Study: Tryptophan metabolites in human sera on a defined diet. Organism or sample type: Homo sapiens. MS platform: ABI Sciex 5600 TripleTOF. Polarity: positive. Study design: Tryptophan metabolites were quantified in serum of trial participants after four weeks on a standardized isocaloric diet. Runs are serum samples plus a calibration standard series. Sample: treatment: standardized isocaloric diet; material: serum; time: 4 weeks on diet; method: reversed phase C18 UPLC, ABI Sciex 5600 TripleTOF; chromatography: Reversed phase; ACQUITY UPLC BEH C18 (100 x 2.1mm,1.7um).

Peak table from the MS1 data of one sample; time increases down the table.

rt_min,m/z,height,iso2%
2.34,150.074,2.0e2,-
2.34,371.358,1.6e2,-
2.34,242.286,1.2e2,-
2.34,207.197,1.2e2,-
2.34,118.077,1.1e2,-
2.34,290.986,7.6e1,-
2.38,183.132,1.8e2,-
2.38,137.081,9.0e1,-
2.42,218.013,3.1e2,-
2.42,203.075,2.1e2,-
2.42,313.185,1.7e2,-
2.42,230.130,1.2e2,-
2.42,116.986,7.3e1,-
2.46,247.158,9.5e2,-
2.46,101.068,3.5e2,-
2.46,279.165,3.2e2,-
2.46,73.950,2.3e2,-
2.46,126.981,2.3e2,-
2.46,86.103,1.9e2,-
2.46,200.113,1.3e2,-
2.46,172.997,1.1e2,-
2.46,142.100,1.0e2,-
2.46,163.956,9.0e1,-
2.46,127.088,7.7e1,-
2.49,279.133,7.6e2,-
2.49,143.973,6.7e2,-
2.49,141.972,5.9e2,-
2.49,113.973,5.5e2,-
2.49,99.977,4.4e2,-
2.49,151.077,4.3e2,-
2.49,236.967,4.2e2,-
2.49,219.198,3.6e2,-
2.49,249.083,3.5e2,-
2.49,243.112,3.2e2,-
2.49,139.089,2.7e2,-
2.49,167.935,2.5e2,-
2.49,218.132,2.2e2,-
2.49,302.048,2.2e2,-
2.49,171.015,2.0e2,-
2.49,128.082,1.9e2,-
2.49,223.089,1.7e2,-
2.49,135.958,1.7e2,-
2.49,111.090,1.5e2,-
2.49,351.351,1.4e2,-
2.49,182.981,1.4e2,-
2.49,223.933,1.4e2,-
2.49,156.118,1.4e2,-
2.49,115.950,1.4e2,-
2.49,172.115,1.3e2,-
2.49,147.095,1.3e2,-
2.49,215.041,1.3e2,-
2.49,111.054,1.3e2,-
2.49,191.957,1.3e2,-
2.49,202.130,1.3e2,-
2.49,195.971,1.2e2,-
2.49,100.941,1.2e2,-
2.49,303.921,1.2e2,-
2.49,140.085,1.1e2,-
2.49,108.054,1.1e2,-
2.49,131.962,9.3e1,-
2.49,119.097,9.3e1,-
2.49,81.039,9.1e1,-
2.49,109.111,8.7e1,-
2.49,243.995,8.3e1,-
2.49,146.948,8.2e1,-
2.49,158.170,7.7e1,-
2.49,121.040,7.1e1,-
2.53,80.055,3.4e2,-
2.53,145.969,2.4e2,-
2.53,101.973,1.8e2,-
2.53,129.066,1.5e2,-
2.53,125.071,1.5e2,-
2.53,110.018,1.3e2,-
2.53,104.080,9.7e1,-
2.53,371.363,8.9e1,-
2.57,107.960,1.8e2,-
2.57,243.913,1.4e2,-
2.57,171.164,1.3e2,-
2.57,82.021,1.2e2,-
2.57,109.074,1.2e2,-
2.57,115.096,1.2e2,-
2.57,202.974,1.1e2,-
2.57,161.112,9.3e1,-
2.57,368.354,7.0e1,-
2.61,195.934,6.3e2,-
2.61,144.080,2.2e2,-
2.61,195.142,1.9e2,-
2.61,173.146,1.4e2,-
2.61,166.068,1.3e2,-
2.61,213.945,1.1e2,-
2.61,70.070,8.4e1,-
2.61,246.889,7.1e1,-
2.65,185.101,6.3e2,-
2.65,217.130,5.1e2,-
2.65,84.966,2.0e2,-
2.65,258.918,1.9e2,-
2.65,121.076,1.6e2,-
2.65,241.912,1.4e2,-
2.65,154.982,1.3e2,-
2.65,154.101,1.3e2,-
